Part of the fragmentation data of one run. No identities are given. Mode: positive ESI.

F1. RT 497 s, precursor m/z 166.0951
[166.098,100%]
[124.084,56%]
[125.084,15%]
[123.075,11%]
[150.068,11%]
[149.076,9%]
[116.969,6%]
[80.949,4%]

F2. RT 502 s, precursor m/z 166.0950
[166.097,100%]
[124.087,79%]
[125.086,16%]
[148.083,11%]
[84.044,7%]
[108.075,6%]
[107.064,5%]
[115.963,4%]

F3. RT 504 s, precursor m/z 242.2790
[85.101,100%]
[87.113,78%]
[197.058,46%]
[148.112,44%]
[181.065,35%]
[138.980,30%]

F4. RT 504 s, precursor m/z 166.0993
[124.086,100%]
[166.095,94%]
[125.089,10%]
[82.069,8%]
[148.085,7%]
[97.882,7%]
[126.101,6%]
[120.953,6%]
[138.103,5%]
[150.067,5%]
[150.106,4%]
[120.079,4%]

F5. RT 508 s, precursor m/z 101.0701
[101.071,100%]
[84.089,6%]

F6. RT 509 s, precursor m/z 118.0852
[118.086,100%]
[112.112,4%]
[104.940,3%]

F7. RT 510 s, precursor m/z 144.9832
[121.966,100%]
[144.982,35%]
[131.960,15%]
[104.045,12%]
[122.971,10%]
[87.020,4%]

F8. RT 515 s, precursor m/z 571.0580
[571.053,100%]
[300.286,21%]
[568.574,18%]
[282.275,18%]
[175.134,10%]
[352.796,8%]
[87.979,8%]
[446.728,8%]
[414.011,7%]
[244.166,7%]
[162.907,6%]
[284.806,6%]
[569.473,6%]
[122.095,6%]
[241.182,6%]
[476.926,6%]
[156.102,6%]
[152.004,5%]
[224.135,5%]
[312.319,5%]
[345.207,5%]
[404.173,5%]
[487.330,5%]
[554.161,5%]
[567.331,5%]
[569.271,5%]
[341.144,4%]
[427.763,4%]

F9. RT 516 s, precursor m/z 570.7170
[570.720,100%]
[568.567,16%]
[117.093,8%]
[190.902,6%]
[300.305,6%]
[169.036,6%]
[371.236,6%]
[188.139,5%]
[244.158,5%]
[175.128,5%]
[273.196,5%]
[568.425,5%]
[531.899,5%]
[541.152,4%]
[170.113,4%]
[171.114,4%]
[293.228,4%]
[423.730,4%]
[508.522,4%]
[387.222,4%]
[552.439,4%]
[387.249,4%]
[119.084,4%]
[263.122,4%]
[404.891,4%]
[265.104,4%]
[344.780,4%]
[420.082,4%]

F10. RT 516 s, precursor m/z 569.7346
[184.888,100%]
[352.799,76%]
[140.067,72%]
[244.180,62%]
[117.094,58%]
[371.170,58%]
[300.294,56%]
[168.097,49%]
[282.280,48%]
[150.099,46%]
[305.871,46%]
[101.094,45%]
[111.114,44%]
[133.097,44%]
[530.971,44%]
[244.119,42%]
[354.996,42%]
[375.813,42%]
[80.945,41%]
[157.094,41%]
[284.297,41%]
[119.086,39%]
[337.096,39%]
[388.840,39%]
[186.112,38%]
[213.162,38%]
[232.973,37%]
[239.066,37%]

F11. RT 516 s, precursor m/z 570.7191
[570.717,100%]
[186.122,8%]
[117.089,6%]
[282.283,5%]
[81.030,5%]
[568.571,4%]
[568.462,4%]
[330.288,4%]
[566.393,4%]
[503.316,3%]
[80.945,3%]
[215.137,3%]
[447.296,3%]
[341.207,3%]
[565.756,3%]
[155.067,3%]
[183.209,3%]
[437.290,3%]
[507.323,3%]
[207.111,3%]
[209.157,3%]
[146.115,3%]
[147.079,2%]
[501.170,2%]
[557.315,2%]

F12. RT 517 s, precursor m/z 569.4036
[175.134,100%]
[81.030,66%]
[186.128,58%]
[310.311,58%]
[345.797,58%]
[350.201,57%]
[429.281,53%]
[293.183,51%]
[82.036,50%]
[215.143,49%]
[237.165,47%]
[149.139,46%]
[206.140,46%]
[244.165,45%]
[245.926,43%]
[555.425,43%]
[171.114,42%]
[378.381,42%]
[123.118,41%]
[400.707,41%]
[566.639,41%]
[285.238,39%]
[300.293,39%]
[567.534,39%]
[184.895,38%]
[305.869,38%]
[341.088,38%]
[350.802,38%]

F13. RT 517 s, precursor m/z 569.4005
[233.186,100%]
[184.888,83%]
[551.121,83%]
[101.093,62%]
[175.128,62%]
[226.962,60%]
[233.032,60%]
[300.288,57%]
[337.109,57%]
[255.153,55%]
[312.337,55%]
[87.044,53%]
[168.041,53%]
[283.889,53%]
[117.092,52%]
[267.172,52%]
[151.144,50%]
[566.457,50%]
[316.888,48%]
[501.395,47%]
[119.086,45%]
[190.904,45%]
[458.809,45%]
[564.364,45%]
[566.556,45%]
[567.029,45%]

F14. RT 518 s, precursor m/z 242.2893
[85.099,100%]
[127.145,86%]
[182.041,83%]

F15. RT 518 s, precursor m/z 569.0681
[302.203,100%]
[184.893,97%]
[186.123,95%]
[139.072,84%]
[340.683,74%]
[565.555,72%]
[295.894,71%]
[175.138,69%]
[284.812,69%]
[566.574,69%]
[547.715,66%]
[117.092,64%]
[282.269,64%]
[311.313,62%]
[442.748,60%]
[503.324,59%]
[560.587,55%]
[81.032,53%]
[247.844,53%]
[357.684,53%]
[504.594,53%]
[483.533,52%]
[209.034,50%]
[541.092,50%]

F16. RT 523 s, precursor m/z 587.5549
[184.889,100%]
[205.104,82%]
[90.976,76%]
[284.815,60%]
[584.477,56%]
[239.121,49%]
[299.140,49%]
[559.375,49%]
[496.823,47%]
[552.207,46%]
[311.297,40%]
[182.897,38%]
[185.889,38%]
[229.039,38%]
[342.337,38%]
[353.816,37%]
[545.314,37%]
[301.148,35%]
[449.124,35%]
[467.233,35%]
[371.123,34%]
[464.233,34%]
[279.154,32%]
[585.473,31%]
[226.109,29%]
[274.107,29%]
[297.228,29%]
[447.228,29%]

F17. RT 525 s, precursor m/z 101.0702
[101.068,100%]
[89.001,6%]

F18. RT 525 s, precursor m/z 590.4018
[590.404,100%]
[587.549,82%]
[588.550,52%]
[587.493,13%]
[343.168,8%]
[117.091,5%]
[190.900,5%]
[175.132,4%]
[215.145,4%]
[496.346,4%]
[352.890,4%]
[204.160,4%]
[216.919,4%]
[302.718,4%]
[424.727,3%]
[341.056,3%]
[587.360,3%]

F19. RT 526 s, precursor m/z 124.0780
[83.060,100%]
[84.043,51%]
[115.962,24%]
[84.063,22%]
[107.059,19%]

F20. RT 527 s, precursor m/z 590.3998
[590.402,100%]
[587.548,63%]
[588.555,34%]
[117.089,9%]
[352.799,5%]
[588.389,5%]
[248.163,4%]
[81.030,3%]
[186.123,3%]
[226.944,3%]
[389.246,3%]

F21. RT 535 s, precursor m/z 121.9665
[121.966,100%]
[122.058,10%]

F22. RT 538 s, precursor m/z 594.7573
[576.572,100%]
[117.092,48%]
[264.269,42%]
[175.131,35%]
[577.573,35%]
[236.238,26%]
[244.168,24%]
[186.124,24%]
[282.278,23%]
[310.323,21%]
[115.079,19%]
[90.976,18%]
[233.168,17%]
[226.948,13%]
[291.222,13%]
[578.582,13%]
[146.112,12%]
[195.809,12%]
[147.051,12%]
[177.125,11%]
[215.148,11%]
[337.273,11%]
[384.737,11%]
[407.305,11%]
[89.063,11%]
[236.277,10%]
[591.373,10%]
[204.156,10%]

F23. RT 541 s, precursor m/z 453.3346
[453.332,100%]
[187.033,57%]
[216.921,22%]
[284.814,21%]
[270.318,19%]
[436.420,18%]
[242.846,17%]
[285.816,16%]
[166.127,15%]
[184.132,14%]
[328.841,13%]
[398.081,12%]
[437.423,12%]
[83.087,11%]
[138.123,11%]
[158.952,10%]
[450.415,10%]
[99.079,10%]
[323.830,10%]
[451.349,10%]
[388.847,9%]
[432.982,9%]
[352.798,9%]
[264.973,9%]
[270.867,9%]
[85.104,8%]
[185.135,8%]
[202.893,8%]

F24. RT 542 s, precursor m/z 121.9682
[121.965,100%]
[120.080,7%]

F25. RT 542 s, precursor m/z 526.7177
[190.903,100%]
[208.913,18%]
[524.823,14%]
[226.954,13%]
[523.597,11%]
[524.612,10%]
[341.301,7%]
[299.336,6%]
[386.028,6%]
[399.934,6%]
[471.768,6%]
[344.775,6%]
[410.758,6%]
[189.074,6%]
[305.233,5%]
[185.891,5%]
[193.078,5%]
[209.912,5%]
[369.217,5%]
[424.820,5%]
[269.992,5%]
[524.324,5%]
[208.891,5%]
[184.890,4%]
[309.115,4%]
[388.228,4%]
[486.080,4%]
[388.863,4%]

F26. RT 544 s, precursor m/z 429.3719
[429.377,100%]
[427.306,54%]
[226.947,36%]
[90.978,24%]
[163.111,23%]
[167.068,18%]
[158.957,16%]
[294.938,14%]
[147.119,11%]
[414.304,11%]
[227.958,11%]
[208.916,10%]
[189.092,10%]
[167.105,9%]
[289.211,9%]
[148.048,8%]
[205.125,8%]
[247.179,8%]
[275.203,8%]
[127.071,8%]
[165.085,8%]
[166.100,8%]
[116.055,7%]
[205.103,7%]
[173.078,7%]
[314.296,7%]
[193.122,7%]
[229.162,7%]

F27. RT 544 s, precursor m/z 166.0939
[124.086,100%]
[149.078,11%]
[85.038,11%]
[121.978,7%]
[125.088,7%]
[111.056,5%]
[125.067,5%]
[164.118,5%]

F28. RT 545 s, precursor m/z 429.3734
[429.373,100%]
[165.091,68%]
[226.952,36%]
[427.302,36%]
[90.976,36%]
[205.121,23%]
[191.109,20%]
[177.091,17%]
[163.117,16%]
[184.886,15%]
[191.140,13%]
[219.146,13%]
[247.179,13%]
[80.946,12%]
[95.085,10%]
[187.110,9%]
[189.123,9%]
[362.925,9%]
[131.077,9%]
[164.113,9%]
[325.248,9%]
[190.978,9%]
[122.072,8%]
[169.027,8%]
[162.999,8%]
[86.098,8%]
[233.152,8%]
[427.213,8%]

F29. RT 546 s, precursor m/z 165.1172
[124.087,100%]
[137.106,9%]
[96.066,8%]
[85.039,7%]
[83.063,7%]
[125.074,6%]

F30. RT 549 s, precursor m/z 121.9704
[82.070,100%]
[81.037,85%]

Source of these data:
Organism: Homo sapiens
MS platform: impact
Run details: time: day 6; method: C18 reverse phase, ESI positive, Maxis Impact HD; extract: ethanol-water (9:1); clinical group: healthy; material: feces
Dataset: Malawi Legume Study
Keywords: Stool, metabolomics
